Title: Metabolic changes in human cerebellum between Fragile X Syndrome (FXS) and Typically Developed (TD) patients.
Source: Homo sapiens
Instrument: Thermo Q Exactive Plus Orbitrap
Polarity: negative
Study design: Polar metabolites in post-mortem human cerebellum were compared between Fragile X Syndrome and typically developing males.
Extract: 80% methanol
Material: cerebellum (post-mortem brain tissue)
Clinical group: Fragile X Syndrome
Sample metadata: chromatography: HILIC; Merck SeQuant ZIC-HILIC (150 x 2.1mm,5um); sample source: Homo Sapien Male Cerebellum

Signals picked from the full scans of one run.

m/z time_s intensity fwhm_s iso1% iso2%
194.876 655 2.7e4 9 - -
588.076 655 2.1e4 13 26 -
132.056 657 1.7e5 7 - -
101.060 657 1.3e5 112 - -
148.051 657 1.0e5 9 - -
91.029 657 7.8e4 7 - -
163.062 657 7.6e4 6 - -
136.051 657 7.4e4 9 - -
92.024 657 6.1e4 7 - -
134.035 657 6.0e4 6 - -
150.066 657 5.6e4 9 - -
130.040 657 5.1e4 6 - -
105.045 657 4.8e4 9 - -
121.051 657 4.1e4 13 - -
186.078 657 4.1e4 6 - -
107.043 657 3.7e4 7 - -
137.035 657 3.6e4 38 - -
147.066 657 3.2e4 4 - -
162.066 657 2.8e4 9 - -
138.019 657 2.6e4 9 - -
162.960 657 2.6e4 7 - -
126.030 657 2.2e4 29 - -
126.055 657 2.1e4 10 - -
138.940 657 1.9e4 26 - -
98.023 658 1.2e5 64 - -
116.923 658 3.2e4 16 - -
111.055 658 2.3e4 10 - -
667.065 658 4.2e4 11 - -
611.145 658 2.2e4 10 31 -
135.894 660 3.8e4 50 - -
146.045 660 2.3e4 10 - -
669.062 660 2.2e4 11 29 21
243.062 660 2.0e4 9 - -
296.952 660 1.9e4 15 - -
116.930 661 8.7e4 9 - -
162.913 661 2.2e4 7 - -
139.075 661 2.1e4 13 - -
261.073 662 4.3e4 12 6 -
116.923 662 2.9e4 9 - -
97.028 662 2.7e4 6 - -
99.007 662 2.6e4 70 - -
247.057 664 4.3e4 10 - -
210.882 664 3.3e4 18 - -
340.796 664 3.2e4 11 24 33
236.878 664 2.5e4 9 - -
138.019 664 2.1e4 22 - -
127.014 664 2.1e4 12 - -
143.915 665 1.5e5 159 - -
118.941 665 1.2e5 12 - -
196.885 665 8.6e4 9 - -
170.889 665 5.9e4 13 - -
216.919 665 5.1e4 13 - -
216.909 665 3.9e4 9 - -
134.915 665 3.5e4 9 - -
116.932 665 2.9e4 6 - -
138.970 665 2.5e4 7 - -
174.907 665 2.5e4 12 - -
126.055 665 2.3e4 39 - -
214.870 665 2.2e4 12 - -
172.885 665 2.2e4 13 - -
194.936 665 2.2e4 9 - -
238.901 665 2.2e4 9 - -
178.883 665 2.1e4 10 - -
194.927 665 2.0e4 9 - -
107.035 667 2.0e5 10 - -
84.008 667 1.9e5 28 - -
161.913 667 1.5e5 185 - -
98.955 667 4.8e4 13 - -
158.934 667 4.7e4 12 - -
295.831 667 2.9e4 7 - -
199.850 667 2.8e4 15 - -
338.795 667 2.2e4 18 - -
308.048 667 2.0e4 13 - -
337.797 667 1.9e4 17 - -
207.138 667 1.9e4 10 - -
122.035 668 5.9e4 9 - -
442.017 668 5.9e4 15 - -
124.050 668 3.6e4 19 - -
108.019 668 2.5e4 7 - -
99.044 668 2.4e4 39 - -
96.976 668 2.1e4 35 - -
92.928 670 1.6e5 85 - -
147.027 670 2.7e4 15 - -
111.044 670 2.0e4 31 - -
196.903 671 2.7e4 50 - -
186.114 671 2.0e4 25 - -
173.008 673 7.3e4 12 - -
182.931 673 2.0e4 13 - -
115.039 674 1.6e5 36 - -
129.055 674 1.3e5 44 - -
152.071 674 2.0e4 25 - -
164.954 676 2.7e4 66 - -
107.035 677 1.4e5 10 - -
146.965 677 1.2e5 13 - -
175.062 677 3.7e4 4 - -
199.097 677 2.7e4 37 - -
122.032 677 2.7e4 32 - -
93.017 677 2.2e4 15 - -
108.019 679 2.2e4 6 - -
84.008 680 1.7e5 10 - -
116.932 680 3.1e4 15 - -
625.187 681 2.9e4 11 - -
155.070 681 2.1e4 6 - -
604.071 683 3.1e4 10 20 -
116.923 683 2.8e4 6 - -
207.139 683 2.1e4 7 - -
127.039 684 2.3e4 17 - -
178.933 684 2.2e4 31 - -
215.906 684 2.0e4 57 - -
92.928 686 1.7e5 12 - -
137.939 686 2.4e4 26 - -
174.916 686 2.2e4 26 - -
118.926 687 1.4e5 17 - -
144.915 687 2.4e4 41 - -
84.008 689 1.7e5 22 - -
91.029 689 5.9e4 12 - -
151.039 689 2.8e4 53 - -
109.039 690 2.0e5 51 - -
132.056 690 1.7e5 7 - -
148.051 690 8.1e4 7 - -
130.040 690 5.6e4 6 - -
134.035 690 5.4e4 10 - -
131.034 690 5.0e4 13 - -
105.045 690 4.1e4 6 - -
110.035 690 2.1e4 9 - -
228.089 690 2.1e4 4 - -
116.034 690 2.0e4 26 - -
146.965 692 1.7e5 7 - -
116.933 692 3.2e4 7 - -
462.068 692 2.3e4 12 14 -
183.138 692 1.9e4 28 - -
91.930 693 9.9e4 120 - -
110.024 693 2.7e4 10 - -
131.081 693 2.3e4 17 - -
72.008 695 2.7e4 92 - -
107.049 696 2.8e4 39 - -
100.003 696 2.0e4 42 - -
78.958 698 1.2e5 20 - -
180.957 698 2.2e4 38 - -
192.854 698 2.2e4 26 - -
87.044 699 1.0e5 20 - -
129.055 700 1.4e5 31 - -
200.173 700 2.2e4 15 - -
182.931 700 2.2e4 36 - -
122.032 700 2.1e4 58 - -
146.965 702 2.0e5 6 - -
118.926 702 1.4e5 33 - -
191.019 702 2.8e4 52 - -
90.026 702 2.5e4 74 - -
162.913 702 1.9e4 77 - -
92.928 703 1.8e5 38 - -
166.956 705 3.6e4 116 - -
136.918 706 4.6e4 83 - -
93.016 706 1.9e4 16 - -
146.965 708 2.0e5 12 - -
109.039 708 2.0e5 6 - -
132.056 708 1.6e5 7 - -
148.051 708 7.4e4 7 - -
122.035 708 5.8e4 7 - -
133.051 708 4.7e4 7 - -
162.066 708 4.7e4 4 - -
134.035 708 4.4e4 7 - -
186.078 708 4.3e4 6 - -
130.040 708 3.9e4 6 - -
175.062 708 3.6e4 6 - -
107.024 708 3.1e4 7 - -
105.045 708 3.0e4 10 - -
189.077 708 2.7e4 6 - -
125.034 708 2.3e4 9 - -
201.077 708 2.3e4 7 - -
172.105 708 2.3e4 44 - -
166.062 708 2.0e4 7 - -
190.073 708 1.9e4 6 - -
138.940 709 2.5e4 89 - -
137.939 709 2.3e4 38 - -
111.055 709 2.1e4 15 - -
133.065 709 1.9e4 20 - -
84.008 712 1.6e5 10 - -
194.876 712 3.1e4 60 - -
110.999 712 2.6e4 92 - -
94.992 713 8.0e4 61 - -
116.931 713 3.2e4 7 - -
91.021 715 2.0e5 10 - -
115.039 715 1.4e5 23 - -
182.854 715 3.3e4 289 - -
322.834 715 2.1e4 35 - -
100.984 716 1.8e5 64 - -
78.958 716 1.0e5 89 - -
248.973 716 2.1e4 4 - -
116.922 718 3.0e4 6 - -
84.008 719 1.6e5 9 - -
129.055 719 1.3e5 19 - -
130.925 719 2.9e4 51 - -
100.003 719 2.2e4 54 - -
127.039 719 2.2e4 44 - -
83.024 721 1.6e5 12 - -
91.029 721 9.5e4 10 - -
136.050 721 8.5e4 9 - -
122.035 721 7.4e4 6 - -
131.034 721 6.3e4 7 - -
107.024 721 5.2e4 12 - -
115.050 722 2.6e4 39 - -
129.018 722 2.1e4 17 - -
216.869 724 4.7e4 77 - -
188.939 724 2.6e4 84 - -
116.932 724 2.4e4 6 - -
94.992 725 9.2e4 17 - -
161.893 725 6.7e4 106 - -
94.925 725 3.6e4 337 - -
116.923 725 2.6e4 7 - -
220.178 725 2.2e4 28 - -
148.051 727 1.3e5 17 - -
136.051 727 1.2e5 13 - -
134.035 727 8.0e4 17 - -
150.066 727 6.8e4 23 - -
121.051 727 6.2e4 17 - -
108.019 727 5.6e4 6 - -
186.078 727 5.3e4 12 - -
118.040 727 4.9e4 16 - -
124.050 727 4.6e4 25 - -
125.034 727 4.5e4 6 - -
110.035 727 4.3e4 15 - -
74.992 727 4.3e4 109 - -
138.066 727 3.5e4 13 - -
155.070 727 2.7e4 23 - -
228.089 727 2.7e4 4 - -
166.061 727 2.6e4 9 - -
146.965 728 2.0e5 19 - -
122.024 728 3.7e4 44 - -
182.864 728 2.7e4 51 - -
168.910 728 2.0e4 10 - -
116.931 731 3.1e4 10 - -
163.062 732 1.0e5 22 - -
91.029 732 9.9e4 10 - -
131.035 732 9.2e4 10 - -
108.019 732 5.5e4 6 - -
191.019 732 2.2e4 70 - -
225.089 732 2.1e4 7 - -
180.957 732 2.0e4 22 - -
92.928 734 1.7e5 6 - -
101.059 734 1.1e5 6 - -
140.071 734 3.0e4 58 - -
337.797 734 2.1e4 35 - -
334.797 734 2.0e4 30 - -
214.908 735 3.2e4 74 - -
152.923 735 3.0e4 76 - -
280.881 735 2.4e4 6 - -
111.044 735 2.4e4 23 - -
115.039 737 1.5e5 15 - -
116.931 737 2.6e4 7 - -
182.931 737 2.3e4 22 - -
183.102 738 2.5e4 48 - -
197.154 738 2.2e4 29 - -
192.854 738 2.0e4 20 - -
101.034 740 2.8e4 108 - -
129.055 741 1.4e5 39 - -
97.028 743 3.2e4 20 - -
131.035 744 1.0e5 6 - -
234.872 744 9.7e4 90 - -
107.043 744 4.5e4 4 - -
116.932 744 2.7e4 4 - -
174.915 744 2.1e4 16 - -
241.084 744 2.0e4 4 - -
140.965 745 3.4e4 16 - -
172.142 745 2.6e4 81 - -
220.178 745 2.3e4 23 - -
240.871 747 1.6e5 90 - -
236.870 747 6.2e4 70 - -
168.102 747 3.4e4 93 - -
147.027 747 1.9e4 22 - -
122.035 748 2.0e5 6 - -
136.051 748 1.9e5 6 - -
163.062 748 1.9e5 6 - -
91.029 748 1.8e5 6 - -
100.984 748 1.7e5 19 - -
134.035 748 1.6e5 6 - -
186.078 748 1.4e5 6 - -
157.051 748 1.4e5 6 - -
159.066 748 1.4e5 6 - -
92.024 748 1.4e5 6 - -
121.051 748 1.3e5 6 - -
175.062 748 1.2e5 6 - -
133.051 748 1.2e5 6 - -
105.045 748 1.1e5 6 - -
118.040 748 1.1e5 4 - -
124.051 748 1.1e5 6 - -
107.024 748 1.1e5 6 - -
162.066 748 9.8e4 6 - -
189.077 748 9.3e4 6 - -
108.019 748 8.7e4 6 - -
177.077 748 7.8e4 4 - -
138.066 748 6.7e4 6 - -
242.873 748 6.3e4 99 - -
146.071 748 5.2e4 4 - -
214.072 748 4.6e4 4 - -
228.089 748 4.4e4 3 - -
225.089 748 3.7e4 3 - -
185.090 748 3.6e4 19 - -
151.050 748 3.3e4 6 - -
219.028 748 3.2e4 19 - -
232.084 748 3.0e4 6 - -
263.019 748 3.0e4 15 - -
127.050 748 2.8e4 28 - -
243.100 748 2.6e4 4 - -
241.084 748 2.6e4 4 - -
226.073 748 2.6e4 4 - -
126.030 748 2.5e4 57 - -
229.084 748 2.5e4 9 - -
237.090 748 2.4e4 4 - -
239.105 748 2.0e4 6 - -
230.104 748 2.0e4 6 - -
246.100 748 2.0e4 4 - -
237.871 749 9.1e4 110 - -
115.039 750 1.4e5 10 - -
230.151 750 7.9e4 16 - -
265.057 750 2.5e4 14 - -
114.950 750 1.9e4 29 - -
238.870 751 1.1e5 77 - -
239.871 751 5.9e4 102 - -
303.011 751 2.9e4 13 - -
116.923 751 2.6e4 6 - -
97.028 753 3.8e4 15 - -
116.932 753 3.4e4 22 - -
146.101 753 2.9e4 15 - -
285.001 753 2.2e4 16 - -
178.933 754 2.8e4 26 - -
196.903 754 2.4e4 26 - -
178.061 754 2.0e4 10 - -
115.039 757 1.8e5 33 - -
100.984 757 1.7e5 13 - -
135.030 757 2.1e4 6 - -
87.044 758 1.1e5 73 - -
179.056 758 2.4e4 16 - -
191.057 758 2.3e4 6 - -
116.034 758 2.1e4 12 - -
182.864 758 2.0e4 30 - -
145.051 760 2.0e5 9 - -
92.928 760 1.7e5 10 - -
131.035 760 1.1e5 7 - -
116.930 760 8.0e4 6 - -
162.066 760 6.5e4 20 - -
124.051 760 6.2e4 17 - -
172.062 760 5.9e4 6 - -
160.051 760 5.9e4 16 - -
187.062 760 5.6e4 20 - -
190.073 760 4.8e4 19 - -
135.055 760 3.6e4 6 - -
146.035 760 3.5e4 10 - -
119.024 760 3.5e4 12 - -
184.062 760 3.3e4 10 - -
123.019 760 3.0e4 6 - -
152.071 760 2.5e4 12 - -
151.039 760 2.4e4 73 - -
237.089 760 2.4e4 3 - -
160.062 760 2.3e4 6 - -
210.078 760 2.1e4 6 - -
204.088 760 2.1e4 6 - -
124.039 760 1.9e4 15 - -
165.077 760 1.9e4 9 - -
101.060 761 1.3e5 36 - -
149.046 761 5.1e4 20 - -
214.908 761 3.2e4 26 - -
169.086 761 3.0e4 28 - -
173.046 761 3.0e4 6 - -
130.925 761 2.5e4 29 - -
150.030 761 2.2e4 6 - -
140.965 761 2.1e4 10 - -
174.067 761 2.0e4 6 - -
108.055 761 1.9e4 19 - -
114.950 763 2.6e4 28 - -
220.101 763 2.1e4 6 - -
110.043 763 2.0e4 10 - -
172.894 764 2.5e4 25 - -
137.023 766 2.1e4 6 - -
74.989 766 2.1e4 60 - -
184.967 766 2.0e4 44 - -
199.097 766 2.0e4 19 - -
116.923 767 3.5e4 12 - -
217.854 767 2.1e4 6 - -
141.055 767 2.0e4 20 - -
364.026 767 2.0e4 10 - -
163.062 769 1.3e5 22 - -
131.035 769 1.3e5 4 - -
302.052 769 1.2e5 12 16 2
157.051 769 1.1e5 7 - -
133.051 769 8.7e4 22 - -
121.051 769 8.7e4 22 - -
175.062 769 8.2e4 22 - -
342.044 769 5.6e4 10 24 -
198.078 769 5.3e4 9 - -
177.077 769 4.8e4 22 - -
172.062 769 4.2e4 6 - -
133.040 769 4.2e4 7 - -
216.089 769 3.7e4 16 - -
159.527 769 3.7e4 13 - -
202.943 769 3.3e4 35 - -
119.024 769 2.9e4 9 - -
116.024 769 2.7e4 15 - -
188.057 769 2.7e4 6 - -
99.007 769 2.6e4 12 - -
